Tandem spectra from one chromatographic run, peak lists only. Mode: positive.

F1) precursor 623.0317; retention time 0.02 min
strong (>30%): 540.003 623.032
medium (5-30%): 331.943 393.963 413.971 415.967 455.981 475.989 477.984 558.014

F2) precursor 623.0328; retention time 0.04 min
strong (>30%): 477.985 540.004 558.014 623.032
medium (5-30%): 393.963 413.970 415.965 455.982 475.990 541.009

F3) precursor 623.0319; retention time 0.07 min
strong (>30%): 477.984 540.003 623.031
medium (5-30%): 331.943 393.963 413.970 415.965 455.983 475.990 558.014

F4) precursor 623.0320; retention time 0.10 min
strong (>30%): 540.003 623.032
medium (5-30%): 393.961 413.973 415.966 455.980 475.989 477.985 541.005 558.015

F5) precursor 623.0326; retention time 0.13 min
strong (>30%): 477.985 540.003 623.031
medium (5-30%): 393.962 413.968 415.965 455.981 475.991 541.005 558.016

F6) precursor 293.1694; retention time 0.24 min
strong (>30%): 84.051 104.080 114.075 173.118 188.909 198.093 216.105 242.944 257.146 293.168

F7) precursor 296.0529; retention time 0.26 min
strong (>30%): 104.078
medium (5-30%): 86.066 161.973 236.975 296.056
weak (<5%): 71.040 105.081 117.978

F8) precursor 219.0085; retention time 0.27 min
strong (>30%): 104.078
medium (5-30%): 84.998 86.066 98.068 100.049 118.060 144.075 200.108
weak (<5%): 95.057 105.082

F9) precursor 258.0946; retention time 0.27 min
strong (>30%): 104.078 124.013 124.974 184.053
medium (5-30%): 86.066 98.956 166.040
weak (<5%): 125.016 185.056 258.095

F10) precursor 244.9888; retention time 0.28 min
strong (>30%): 98.067 104.078 230.121
medium (5-30%): 86.065 112.023 125.999 158.095 170.097 212.108
weak (<5%): 128.081

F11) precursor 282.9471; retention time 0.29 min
strong (>30%): 100.047 197.108
medium (5-30%): 86.065 95.031 101.051 154.110 198.106
weak (<5%): 152.032

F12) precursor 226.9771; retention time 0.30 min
strong (>30%): 144.077
medium (5-30%): 86.066 98.066 104.078 127.004 142.061
weak (<5%): 70.033 96.050

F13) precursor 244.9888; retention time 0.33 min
strong (>30%): 98.067 230.121
medium (5-30%): 86.066 112.023 128.079 158.094 170.095 212.110
weak (<5%): 126.065 147.052

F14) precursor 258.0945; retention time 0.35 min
strong (>30%): 104.079 124.013 124.974 184.052
medium (5-30%): 84.050 86.066 98.955 125.016 130.025 166.040

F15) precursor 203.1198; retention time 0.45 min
strong (>30%): 86.066
medium (5-30%): 69.037 84.014 84.052 98.030 98.068 100.047 184.077
weak (<5%): 88.080 158.093

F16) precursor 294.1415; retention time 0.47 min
strong (>30%): 120.055 212.109 230.121 258.118
medium (5-30%): 86.066 88.009 112.012 143.033 161.046 276.129

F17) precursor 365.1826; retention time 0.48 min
strong (>30%): 164.085 212.110 230.122 281.136
medium (5-30%): 86.066 128.082 168.043 196.114 311.147 329.158

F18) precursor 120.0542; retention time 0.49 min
strong (>30%): 77.007 91.025 103.026 105.017
medium (5-30%): 78.011 95.020 102.018 104.029 118.039 120.053

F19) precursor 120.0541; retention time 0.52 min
strong (>30%): 77.007 91.024 103.026 105.017
medium (5-30%): 92.027 95.019 102.019 104.028 118.039 120.053

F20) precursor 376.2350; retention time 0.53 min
strong (>30%): 150.067 175.123 216.105 229.137 246.165 295.152 376.234
medium (5-30%): 84.050 130.060 198.093

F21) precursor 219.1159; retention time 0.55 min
strong (>30%): 86.066 96.999 115.012 124.997
medium (5-30%): 87.013 132.076 143.010 152.995 171.007 173.107

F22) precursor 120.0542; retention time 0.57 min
strong (>30%): 77.007 91.024 103.026 105.016
medium (5-30%): 92.028 95.020 102.018 104.029 120.053
weak (<5%): 118.038

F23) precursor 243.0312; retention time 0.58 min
strong (>30%): 84.014 86.066 109.996 110.042 113.080 141.077 166.065
medium (5-30%): 83.029 124.014 212.072

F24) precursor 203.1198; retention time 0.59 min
strong (>30%): 86.066
medium (5-30%): 87.069 97.000 98.067 111.016 124.997 132.076
weak (<5%): 129.029 139.013 158.094

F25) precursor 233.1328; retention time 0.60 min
strong (>30%): 74.028 84.998 86.066 120.054
medium (5-30%): 84.051 103.027 110.043 132.076 144.078 187.124

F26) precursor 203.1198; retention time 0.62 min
strong (>30%): 86.066
medium (5-30%): 96.999 111.017 124.997 132.076 139.013
weak (<5%): 84.014 87.069 115.012 129.027

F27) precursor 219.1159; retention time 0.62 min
strong (>30%): 86.066 96.999 115.012 124.997
medium (5-30%): 87.013 132.076 143.010 152.994 171.008 173.107

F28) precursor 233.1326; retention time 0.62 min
strong (>30%): 74.028 84.998 86.066
medium (5-30%): 103.026 120.054 132.076 144.077 169.111 173.060 187.123

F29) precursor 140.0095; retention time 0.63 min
strong (>30%): 93.999 112.012 121.998
medium (5-30%): 66.001 140.010
weak (<5%): 66.984 123.002

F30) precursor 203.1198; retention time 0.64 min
strong (>30%): 86.066 132.076
medium (5-30%): 96.999 111.016 124.997
weak (<5%): 87.069 98.067 139.014

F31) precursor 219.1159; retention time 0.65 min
strong (>30%): 96.999 115.012 124.997
medium (5-30%): 86.066 87.014 132.076 143.010 152.994 171.007
weak (<5%): 157.027

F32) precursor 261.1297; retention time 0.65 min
strong (>30%): 84.014 86.066 132.076 197.109
medium (5-30%): 83.029 102.026 129.041 196.125 242.134 243.121

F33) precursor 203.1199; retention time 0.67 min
strong (>30%): 86.066 132.077
medium (5-30%): 96.999 124.997 139.013
weak (<5%): 87.069 111.016 115.012

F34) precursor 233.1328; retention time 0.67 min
strong (>30%): 74.028 84.998 86.066
medium (5-30%): 86.000 103.026 120.054 132.077 144.078 173.058 187.125

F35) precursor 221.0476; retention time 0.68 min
strong (>30%): 96.999 115.012 124.997
medium (5-30%): 120.054 143.010 152.995 157.026 171.007
weak (<5%): 87.013 103.026

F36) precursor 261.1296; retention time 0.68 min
strong (>30%): 84.014 86.066 132.076 197.109
medium (5-30%): 83.029 102.027 136.037 152.084 242.134 243.118

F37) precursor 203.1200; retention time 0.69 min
strong (>30%): 86.066 124.997 132.077
medium (5-30%): 97.000 105.041 111.016 139.015
weak (<5%): 98.068 115.012 129.029

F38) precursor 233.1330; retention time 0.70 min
strong (>30%): 84.998 86.066
medium (5-30%): 74.027 120.054 132.076 144.077 173.059
weak (<5%): 84.050 86.002 169.110

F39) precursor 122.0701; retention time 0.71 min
strong (>30%): 77.007 79.023 103.026 105.016 105.042
medium (5-30%): 78.010 95.020 104.030 106.045
weak (<5%): 106.020

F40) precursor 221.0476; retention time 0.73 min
strong (>30%): 96.999 115.012 124.997
medium (5-30%): 143.009 152.995 157.026 171.007
weak (<5%): 87.013 116.015 120.054

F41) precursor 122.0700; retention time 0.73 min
strong (>30%): 77.007 79.023 103.026 105.016 105.042
medium (5-30%): 95.020 104.030 106.045
weak (<5%): 78.011 80.026

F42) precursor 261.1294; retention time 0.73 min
strong (>30%): 84.014 86.066 132.077 197.108
medium (5-30%): 102.027 129.042
weak (<5%): 85.017 87.068 133.079 152.083

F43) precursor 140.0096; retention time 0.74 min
strong (>30%): 93.999 112.011 121.998
medium (5-30%): 66.001 123.001 140.009
weak (<5%): 95.005 113.015

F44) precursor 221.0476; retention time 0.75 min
strong (>30%): 96.999 115.012 124.997
medium (5-30%): 87.014 143.010 152.994 157.026 171.007
weak (<5%): 120.054 126.000

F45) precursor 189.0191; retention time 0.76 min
strong (>30%): 96.999 115.013 124.997
medium (5-30%): 69.001 78.987 82.982 86.066 100.995 128.991 175.041

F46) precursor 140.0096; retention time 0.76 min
strong (>30%): 93.999 112.012 121.997
medium (5-30%): 66.002 123.001 140.009
weak (<5%): 66.983 84.051 95.003

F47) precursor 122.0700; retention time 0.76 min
strong (>30%): 77.007 79.022 103.026 105.017 105.041
medium (5-30%): 95.020 104.030 106.019 106.046
weak (<5%): 80.026

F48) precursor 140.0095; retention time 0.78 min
strong (>30%): 93.999 112.012 121.998 140.009
medium (5-30%): 66.000 123.000
weak (<5%): 94.999 113.015 122.071

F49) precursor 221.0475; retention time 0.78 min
strong (>30%): 96.999 115.012 124.997
medium (5-30%): 87.014 120.054 143.010 152.995 171.006 185.062 186.068

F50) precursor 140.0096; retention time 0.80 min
strong (>30%): 93.999 112.012 121.998
medium (5-30%): 66.000 123.000 140.010
weak (<5%): 66.985 84.014

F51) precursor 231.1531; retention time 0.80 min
strong (>30%): 70.032 84.998 86.066 116.043
medium (5-30%): 69.038 72.049 86.003 132.076 144.079 173.057

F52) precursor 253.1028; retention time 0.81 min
strong (>30%): 120.054
medium (5-30%): 103.026 105.042 121.058 166.064
weak (<5%): 131.023 144.058

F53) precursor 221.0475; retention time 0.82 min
strong (>30%): 115.011 120.054 124.997 186.070
medium (5-30%): 97.000 103.026 107.031 108.041 152.995 185.062

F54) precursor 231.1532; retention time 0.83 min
strong (>30%): 70.033 84.998 86.066 116.043
medium (5-30%): 69.037 72.049 84.050 87.070 110.045
weak (<5%): 144.078

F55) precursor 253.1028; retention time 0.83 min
strong (>30%): 120.054
medium (5-30%): 105.042 121.058 166.064
weak (<5%): 103.025 131.024 144.056 149.035 236.111

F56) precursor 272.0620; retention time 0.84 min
strong (>30%): 121.997 140.009 183.129 211.125
medium (5-30%): 86.066 98.031 123.000 138.103 141.078 270.177

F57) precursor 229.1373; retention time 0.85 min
strong (>30%): 70.032 86.066 116.043
medium (5-30%): 72.048 84.050 84.997 110.043
weak (<5%): 69.038 132.076 229.138

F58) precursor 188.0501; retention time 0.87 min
strong (>30%): 115.027 118.038 143.048
medium (5-30%): 91.025 117.030 139.020 142.040 144.056 146.035 170.037

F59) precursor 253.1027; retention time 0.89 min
strong (>30%): 120.054
medium (5-30%): 103.026 105.042 121.058 131.023 166.064 236.111
weak (<5%): 144.056

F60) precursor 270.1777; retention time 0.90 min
strong (>30%): 183.128 211.125
medium (5-30%): 98.031 113.081 136.036 138.103 141.078 166.100 212.128 270.177

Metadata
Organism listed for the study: Several mushrooms species
MS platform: impact HD
Study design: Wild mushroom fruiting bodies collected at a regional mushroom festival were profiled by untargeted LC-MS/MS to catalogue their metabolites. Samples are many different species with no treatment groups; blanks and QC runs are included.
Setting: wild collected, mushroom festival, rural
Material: mushroom fruiting body tissue
Extract: methanol
Dataset: Mount Pisgah Mushrooms 2019 Samples
Accession: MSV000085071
